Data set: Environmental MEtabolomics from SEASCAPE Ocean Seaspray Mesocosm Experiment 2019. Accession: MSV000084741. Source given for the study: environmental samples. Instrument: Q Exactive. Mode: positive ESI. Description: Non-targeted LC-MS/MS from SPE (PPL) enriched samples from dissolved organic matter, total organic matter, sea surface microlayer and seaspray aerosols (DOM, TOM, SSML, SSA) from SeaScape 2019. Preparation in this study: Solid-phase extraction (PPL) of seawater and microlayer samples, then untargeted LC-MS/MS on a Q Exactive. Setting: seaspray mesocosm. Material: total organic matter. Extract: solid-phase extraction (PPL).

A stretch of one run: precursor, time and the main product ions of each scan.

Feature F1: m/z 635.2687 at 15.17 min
strong (>30%): 149.023 189.054 193.049 207.065
medium (5-30%): 133.029 247.096 255.086 295.117 323.149 341.066 385.099 519.196
weak (<5%): 122.072 171.044 233.082 251.093 265.111 355.086 359.082

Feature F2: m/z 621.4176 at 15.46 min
strong (>30%): 149.024 184.073 193.049

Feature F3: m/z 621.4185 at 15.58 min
strong (>30%): 149.024 184.073 193.048
medium (5-30%): 95.007

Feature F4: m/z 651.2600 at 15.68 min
strong (>30%): 336.121 337.124 338.127
weak (<5%): 321.172

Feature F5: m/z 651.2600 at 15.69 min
strong (>30%): 336.121 337.124 338.127
weak (<5%): 149.023 321.172

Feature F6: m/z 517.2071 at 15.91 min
strong (>30%): 149.023 184.074 207.065 253.107 293.139
medium (5-30%): 86.096 125.000 185.077 189.055 217.086
weak (<5%): 69.070 135.081 167.035 193.050 235.098 321.174 341.069 355.085 431.141 459.174

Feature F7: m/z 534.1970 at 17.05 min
strong (>30%): 254.653

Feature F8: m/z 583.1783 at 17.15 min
strong (>30%): 149.024 184.073 193.050 279.123 305.064
medium (5-30%): 69.070 93.029 97.025 150.026 163.039 185.076 189.055 194.053 207.067 217.087 235.098 255.120 280.126 283.082 292.917 351.146 373.128 374.134 448.405 467.142 497.113 539.159
weak (<5%): 385.935

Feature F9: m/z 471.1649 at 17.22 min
strong (>30%): 149.023
medium (5-30%): 69.070 189.055 193.050 207.064 217.086 261.112 341.066
weak (<5%): 95.086 121.101 159.118 161.096 173.097 173.133 185.097 187.113 192.080 199.076 213.091 281.156 355.083 359.081 369.010 385.099

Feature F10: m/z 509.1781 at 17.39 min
strong (>30%): 509.178
medium (5-30%): 149.023 171.005 423.104
weak (<5%): 184.073 189.054 193.049 217.085 235.096 253.107 257.078 321.172

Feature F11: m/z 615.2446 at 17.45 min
strong (>30%): 521.219 523.198 524.201 542.216 543.237 571.274 572.277
medium (5-30%): 466.198 492.179 493.194 493.247 494.172 495.250 497.217 498.225 499.242 522.222 523.100 523.134 525.219 527.265 528.268 542.149 544.224 553.261 554.264 571.184 573.279

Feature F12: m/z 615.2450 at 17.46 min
strong (>30%): 521.219 523.198 524.202 542.217 543.221 571.274 572.277
medium (5-30%): 466.198 492.180 493.194 493.249 494.173 495.250 497.218 498.226 499.242 522.223 523.135 525.219 527.266 528.269 542.114 542.150 544.224 553.245 554.249 571.145 571.184

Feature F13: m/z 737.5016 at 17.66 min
strong (>30%): 149.024 184.074 193.050 574.394 576.412

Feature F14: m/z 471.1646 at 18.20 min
strong (>30%): 149.023
medium (5-30%): 69.070 150.027 193.050 199.075 217.086 261.112 341.066 359.076 385.092
weak (<5%): 194.053 218.089 342.069 471.164

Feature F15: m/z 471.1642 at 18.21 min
strong (>30%): 149.023 193.050 341.066
medium (5-30%): 69.070 150.027 199.076 217.086 261.112 359.076 385.092 471.164
weak (<5%): 218.089 342.069

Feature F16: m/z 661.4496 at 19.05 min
strong (>30%): 184.073 619.427
medium (5-30%): 620.424

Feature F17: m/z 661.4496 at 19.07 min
strong (>30%): 184.073 419.176 619.428 620.431
medium (5-30%): 257.082 373.089 517.183 619.326

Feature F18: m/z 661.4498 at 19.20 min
strong (>30%): 184.073 619.427
medium (5-30%): 619.326 620.430

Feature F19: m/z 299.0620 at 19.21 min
strong (>30%): 95.086 107.086 145.103 155.087 171.118 173.098 197.134 199.112 211.113 211.149 225.130 239.108 239.143 239.181 243.101 243.139 253.162 253.197 267.140 271.114 271.150 271.173 271.207 281.099 281.157 281.194 282.106 284.119

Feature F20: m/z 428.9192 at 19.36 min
strong (>30%): 210.008 428.920
medium (5-30%): 211.014 212.005 248.024 261.031 392.943
weak (<5%): 142.922 144.919 181.005 197.000 209.001 235.015 247.015 249.031 250.021 263.028 284.024 318.992 343.188 390.946

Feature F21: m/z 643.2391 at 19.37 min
strong (>30%): 507.217 519.255 537.268
medium (5-30%): 490.214 491.222 507.143 508.225 519.177 537.184 565.228 570.230 581.262 599.274
weak (<5%): 435.229 481.238 503.221 505.239 509.232 548.227 549.230 552.219 555.280 563.252 571.240 581.171

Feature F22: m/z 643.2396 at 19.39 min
strong (>30%): 507.203 519.255 537.267
medium (5-30%): 490.201 491.221 507.143 508.225 509.233 519.177 537.185 565.228 581.261 599.274
weak (<5%): 149.096 435.229 477.240 503.222 505.235 526.242 549.228 555.280 563.248 570.231 571.240 581.167

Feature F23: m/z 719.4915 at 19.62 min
strong (>30%): 184.074 677.476
medium (5-30%): 678.475

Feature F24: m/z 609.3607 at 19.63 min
strong (>30%): 68.073 133.101 155.032 184.074 199.058 199.095 215.008 359.174 420.797 431.113

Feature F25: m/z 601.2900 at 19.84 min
strong (>30%): 557.319
medium (5-30%): 470.270 481.288 507.268 511.314 513.312 539.309 555.309 556.315 557.234
weak (<5%): 143.084 455.246 469.261 505.276 512.325 528.280 542.274 578.170 583.300

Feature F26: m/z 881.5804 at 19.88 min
strong (>30%): 149.024 184.074 252.817 726.645

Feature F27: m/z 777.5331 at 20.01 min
strong (>30%): 184.073 735.524

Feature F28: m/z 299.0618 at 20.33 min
strong (>30%): 117.055 119.086 121.066 147.118 157.101 159.080 169.100 171.117 173.097 197.133 211.113 225.129 225.164 239.144 239.181 243.139 256.125 257.156 267.120 268.129 271.150 281.193 284.121 288.000
medium (5-30%): 96.098 211.148 255.176 269.134

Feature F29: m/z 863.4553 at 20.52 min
strong (>30%): 184.073 365.162 395.218 521.305 693.430 737.427
medium (5-30%): 77.109 104.107 133.906 140.942 152.969 181.228 415.288 483.394 694.435 735.447

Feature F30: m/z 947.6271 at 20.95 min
strong (>30%): 259.079 353.267 371.278 617.376 618.380
medium (5-30%): 77.990 171.063 260.994 281.733 350.048 354.270 361.114 372.288 413.294 441.290 471.143 588.420 589.379 590.378 599.362 618.283 740.246 771.604 772.607 825.362 835.954 843.540 889.143
